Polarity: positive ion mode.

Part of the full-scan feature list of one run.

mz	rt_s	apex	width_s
141.958	1020	3.1e1	6
561.516	1020	1.7e1	4
136.025	1020	1.5e1	4
958.543	1021	4.8e1	5
636.638	1021	3.5e1	5
371.277	1021	2.7e1	5
952.584	1021	4.7e1	4
538.534	1021	3.9e1	4
445.317	1021	3.2e1	8
588.538	1021	3.1e1	6
313.240	1021	3.0e1	4
526.522	1021	3.0e1	5
510.495	1021	2.8e1	10
512.517	1021	2.2e1	8
392.286	1021	1.7e1	4
661.646	1021	1.5e1	3
661.475	1021	1.0e1	8
621.617	1022	2.5e1	3
551.535	1022	2.1e1	4
111.019	1022	1.6e1	26
950.514	1022	1.4e1	3
103.958	1022	2.9e1	15
575.411	1022	2.9e1	4
534.500	1022	2.8e1	6
597.599	1022	2.2e1	4
704.708	1022	1.9e1	7
613.481	1023	4.5e1	3
522.495	1023	2.9e1	9
251.181	1023	2.4e1	5
273.171	1023	2.3e1	9
1066.539	1023	2.1e1	4
639.661	1023	2.0e1	6
975.547	1023	4.9e1	8
928.557	1023	3.8e1	6
1027.558	1023	2.9e1	5
193.159	1023	1.8e1	3
680.450	1023	1.0e1	5
956.631	1024	4.3e1	4
443.337	1024	3.5e1	4
616.566	1024	3.1e1	6
371.283	1024	2.1e1	4
621.446	1024	1.7e1	3
907.476	1024	1.4e1	5
535.486	1024	2.6e1	4
621.608	1024	2.2e1	4
508.491	1024	2.2e1	6
719.502	1024	1.7e1	3
582.591	1025	4.7e1	11
650.656	1025	3.8e1	12
968.617	1025	3.3e1	4
357.261	1025	4.7e1	17
707.476	1025	1.8e1	4
147.935	1025	1.1e1	7
610.625	1026	3.7e1	9
664.654	1026	3.6e1	4
894.471	1026	3.0e1	6
129.989	1026	2.6e1	7
747.522	1026	1.4e1	5
853.445	1026	4.4e1	6
487.362	1026	3.6e1	5
554.561	1026	3.5e1	6
656.608	1026	3.1e1	6
415.298	1026	2.5e1	5
261.140	1026	2.1e1	5
265.962	1026	2.1e1	4
518.470	1026	1.7e1	5
574.534	1027	3.7e1	6
660.638	1027	3.5e1	7
635.625	1027	2.8e1	4
473.355	1027	2.5e1	6
569.582	1027	2.5e1	13
694.498	1027	2.1e1	4
182.974	1027	1.5e1	6
662.648	1027	4.4e1	8
638.645	1027	3.1e1	5
414.277	1027	2.2e1	3
570.599	1027	2.1e1	9
719.518	1027	2.0e1	3
541.428	1027	1.3e1	4
650.644	1028	3.8e1	4
536.511	1028	3.7e1	26
313.233	1028	3.3e1	7
928.566	1028	2.6e1	5
520.470	1028	2.1e1	5
170.100	1028	1.0e1	3
604.576	1028	4.7e1	7
550.530	1028	4.5e1	5
406.325	1028	4.1e1	7
663.454	1028	2.8e1	8
619.598	1028	2.6e1	12
102.086	1028	2.2e1	5
670.621	1028	1.7e1	4
506.470	1028	1.7e1	4
554.547	1029	4.4e1	8
546.494	1029	2.9e1	3
226.957	1029	2.4e1	8
494.460	1029	2.1e1	8
558.499	1029	2.0e1	3
556.581	1029	1.7e1	5
665.457	1029	1.5e1	3
149.026	1029	1.2e1	5
576.545	1029	4.5e1	13
577.551	1029	2.7e1	17
551.521	1029	2.7e1	6
419.322	1029	2.5e1	3
708.480	1029	2.3e1	3
495.451	1029	1.3e1	6
790.570	1029	1.3e1	4
399.307	1030	4.4e1	7
623.629	1030	2.3e1	8
609.608	1030	2.0e1	3
102.092	1030	1.9e1	10
648.633	1030	4.3e1	18
644.615	1030	3.1e1	9
112.088	1030	2.4e1	7
505.437	1030	1.5e1	5
129.989	1031	3.0e1	13
581.584	1031	2.8e1	7
689.669	1031	1.8e1	3
124.088	1031	1.6e1	8
662.660	1031	4.1e1	3
644.599	1031	3.8e1	5
522.497	1031	3.2e1	17
633.612	1031	3.0e1	5
341.266	1031	2.6e1	6
617.595	1031	1.4e1	4
658.626	1032	3.9e1	5
650.662	1032	3.8e1	2
217.104	1032	3.5e1	21
674.662	1033	3.1e1	4
688.653	1033	3.0e1	5
534.503	1033	2.9e1	4
658.605	1033	2.6e1	5
854.450	1033	2.0e1	3
498.383	1033	1.7e1	8
497.475	1033	1.3e1	5
595.591	1033	3.0e1	5
105.954	1033	1.6e1	6
259.150	1033	1.3e1	5
604.579	1034	4.8e1	6
630.598	1034	3.8e1	6
385.293	1034	3.8e1	2
524.528	1034	3.5e1	4
273.172	1034	3.2e1	6
560.515	1034	2.3e1	4
686.665	1034	2.0e1	5
452.404	1034	1.7e1	6
495.462	1034	1.3e1	3
443.329	1034	4.7e1	22
562.530	1034	4.7e1	17
554.559	1034	4.2e1	4
540.550	1034	3.8e1	11
419.314	1034	3.6e1	6
489.353	1034	2.6e1	4
553.547	1034	2.4e1	3
529.421	1034	2.2e1	8
789.531	1034	1.2e1	5
609.613	1035	2.8e1	7
649.644	1035	2.6e1	4
586.519	1035	2.2e1	5
549.504	1035	2.1e1	6
961.588	1035	2.0e1	7
481.446	1035	1.4e1	6
146.983	1035	4.3e1	29
623.629	1035	2.8e1	4
635.626	1035	2.7e1	4
621.622	1035	2.5e1	4
569.589	1035	2.2e1	4
960.552	1036	4.9e1	3
550.525	1036	4.6e1	11
554.566	1036	4.0e1	9
506.464	1036	1.9e1	6
607.586	1036	2.5e1	3
444.338	1036	2.0e1	4
587.516	1036	1.9e1	5
466.411	1036	1.9e1	7
499.384	1036	1.9e1	6
555.561	1036	1.8e1	6
124.084	1036	1.3e1	5
149.941	1036	1.1e1	5
265.967	1037	2.6e1	11
226.953	1037	2.3e1	14
371.272	1037	2.2e1	5
541.551	1037	1.4e1	5
675.518	1037	1.4e1	4
621.609	1037	3.4e1	8
415.300	1037	2.6e1	6
558.493	1037	2.5e1	11
628.577	1037	2.4e1	4
954.604	1037	1.9e1	3
634.614	1038	4.6e1	4
217.101	1038	3.1e1	4
496.469	1038	2.6e1	4
139.987	1038	8.1e0	4
401.284	1038	3.8e1	7
560.525	1038	2.9e1	4
539.542	1038	2.4e1	4
651.656	1038	2.0e1	4
304.973	1038	1.7e1	6
702.688	1038	1.7e1	8
639.660	1038	1.6e1	6
561.374	1038	1.3e1	5
358.259	1038	1.2e1	5
736.536	1039	4.5e1	5
576.546	1039	4.2e1	6
487.363	1039	3.6e1	8
313.234	1039	3.4e1	3
676.673	1039	2.7e1	4
489.329	1039	2.1e1	7
604.585	1039	4.6e1	7
742.505	1039	4.2e1	5
602.563	1039	3.4e1	8
1356.945	1039	2.0e1	4
637.653	1039	1.7e1	4
408.366	1039	1.5e1	3
960.565	1040	3.4e1	3
616.578	1040	3.3e1	3
560.514	1040	3.0e1	5
112.086	1040	2.2e1	11
631.583	1040	2.1e1	4
1372.977	1040	1.3e1	3
691.703	1040	1.3e1	5
701.668	1040	1.1e1	4
644.607	1040	3.0e1	5
556.456	1040	1.8e1	7
611.625	1040	1.6e1	5
407.334	1040	1.1e1	5
618.589	1041	4.5e1	5
646.619	1041	3.6e1	6
419.312	1041	2.9e1	6
595.588	1041	2.9e1	9
512.518	1041	2.7e1	7
621.419	1041	2.4e1	6
533.362	1041	2.2e1	9
556.563	1041	2.0e1	5
454.379	1041	1.7e1	5
484.492	1041	1.6e1	7
736.551	1041	4.9e1	7
582.581	1041	4.4e1	4
844.634	1041	3.7e1	5
445.320	1041	3.7e1	5
524.508	1041	3.5e1	5
510.490	1041	3.5e1	14
537.516	1041	2.0e1	5
366.317	1041	1.7e1	3
149.934	1041	1.3e1	6
545.491	1041	1.2e1	5
720.527	1041	7.1e0	6
650.641	1042	3.4e1	4
661.496	1042	1.9e1	10
542.569	1042	1.7e1	7
659.621	1042	1.4e1	4
349.189	1042	8.1e0	6
632.605	1042	4.9e1	7
520.491	1042	2.3e1	5
650.487	1042	1.0e1	5
634.623	1043	4.7e1	4
273.168	1043	3.0e1	7
673.631	1043	2.1e1	5
594.589	1043	4.7e1	3
385.295	1043	3.7e1	17
539.531	1043	1.8e1	3
733.541	1043	1.8e1	3
663.646	1043	1.8e1	7
707.481	1043	1.7e1	4
652.677	1043	1.7e1	4
562.528	1044	3.8e1	5
742.488	1044	2.1e1	2
445.314	1044	3.2e1	3
676.666	1044	3.0e1	4
588.540	1044	3.0e1	3
705.522	1044	2.5e1	4
589.547	1044	2.1e1	12
668.601	1044	2.0e1	8
611.640	1044	1.7e1	4
576.539	1045	4.9e1	5
429.318	1045	4.2e1	3
633.604	1045	3.2e1	12
534.498	1045	2.9e1	5
626.532	1045	2.2e1	4
129.992	1045	2.0e1	4
665.685	1045	1.5e1	7
394.326	1045	1.2e1	3
105.959	1045	1.2e1	7
593.585	1045	3.1e1	8
610.618	1046	4.9e1	7
510.505	1046	3.5e1	7
415.304	1046	2.6e1	6
366.328	1046	2.1e1	8
677.472	1046	1.8e1	4
691.491	1046	1.7e1	4
674.641	1046	3.3e1	5
628.564	1046	3.1e1	4
487.350	1046	2.3e1	3
519.450	1046	1.5e1	5
524.521	1047	3.5e1	10
616.581	1047	3.5e1	3
273.170	1047	2.7e1	3
473.349	1047	2.6e1	12
664.663	1047	2.6e1	5
141.963	1047	1.8e1	3
630.584	1047	3.8e1	3
562.537	1047	3.7e1	6
520.480	1047	2.8e1	11
553.551	1047	2.6e1	5
591.568	1047	2.2e1	4
549.518	1047	2.1e1	6
158.961	1047	1.5e1	3
217.104	1048	3.5e1	8
510.496	1048	3.0e1	9
410.348	1048	1.8e1	5
661.472	1048	1.5e1	5
632.616	1048	4.9e1	6
445.312	1048	3.5e1	8
574.535	1048	3.4e1	7
705.513	1048	2.9e1	2
629.575	1048	1.0e1	5
751.519	1049	2.9e1	4
508.485	1049	2.4e1	5
625.635	1049	2.0e1	8
544.474	1049	1.6e1	3
331.204	1049	1.4e1	4
335.269	1049	3.1e1	3
523.494	1049	2.2e1	4
829.507	1049	1.6e1	4
492.434	1049	1.5e1	5
821.573	1050	4.8e1	5
775.538	1050	4.7e1	5
582.592	1050	4.4e1	5
526.531	1050	3.8e1	8
727.485	1050	3.5e1	3
867.494	1050	1.8e1	4
596.603	1050	4.5e1	9
636.636	1050	4.5e1	14
725.400	1050	4.5e1	4
882.506	1050	4.3e1	4
660.627	1050	3.3e1	3
577.548	1050	2.3e1	9
692.694	1050	2.1e1	5
536.515	1051	3.6e1	6
567.561	1051	3.0e1	4
621.426	1051	2.8e1	9
647.632	1051	2.3e1	14
563.538	1051	2.2e1	3
493.438	1051	1.4e1	5
575.532	1051	1.3e1	3
644.613	1051	3.4e1	6
675.497	1051	1.3e1	3
550.533	1052	4.4e1	5
650.657	1052	4.1e1	8
619.591	1052	3.2e1	10
591.553	1052	2.8e1	5
605.581	1052	2.4e1	7
690.681	1052	1.8e1	4
494.465	1052	1.8e1	6
503.419	1052	1.5e1	3
548.512	1052	3.2e1	13
534.501	1052	2.7e1	6
662.457	1052	2.2e1	4
700.652	1052	2.0e1	5
542.558	1052	1.6e1	7
467.422	1052	1.5e1	4
618.595	1053	4.8e1	29
415.299	1053	2.0e1	11
507.466	1053	1.9e1	3
688.655	1053	3.4e1	7
217.109	1053	3.4e1	6
112.087	1053	2.7e1	7
526.539	1053	2.6e1	9
603.556	1053	2.1e1	4
701.418	1053	1.3e1	5
660.636	1054	4.1e1	3
664.463	1054	2.1e1	3
313.236	1054	4.3e1	20
540.540	1054	4.1e1	15
609.614	1054	2.5e1	7
406.338	1054	2.3e1	6
401.290	1055	4.7e1	12
102.128	1055	4.1e1	32
560.512	1055	3.4e1	15
217.105	1055	3.3e1	6
129.992	1055	2.4e1	7
733.532	1055	1.9e1	4
492.458	1055	1.8e1	3
646.607	1055	4.3e1	2
145.992	1055	3.4e1	4
637.641	1055	2.6e1	7
623.619	1055	2.6e1	3
331.209	1055	1.9e1	3
663.657	1055	1.8e1	4
614.478	1055	1.3e1	4
674.656	1056	2.7e1	10
690.674	1056	1.7e1	4
339.351	1056	1.6e1	4
473.349	1056	3.0e1	6
147.984	1056	2.3e1	7
102.090	1056	1.6e1	8
581.584	1057	2.4e1	7
708.508	1057	3.3e1	4
469.920	1057	2.5e1	4
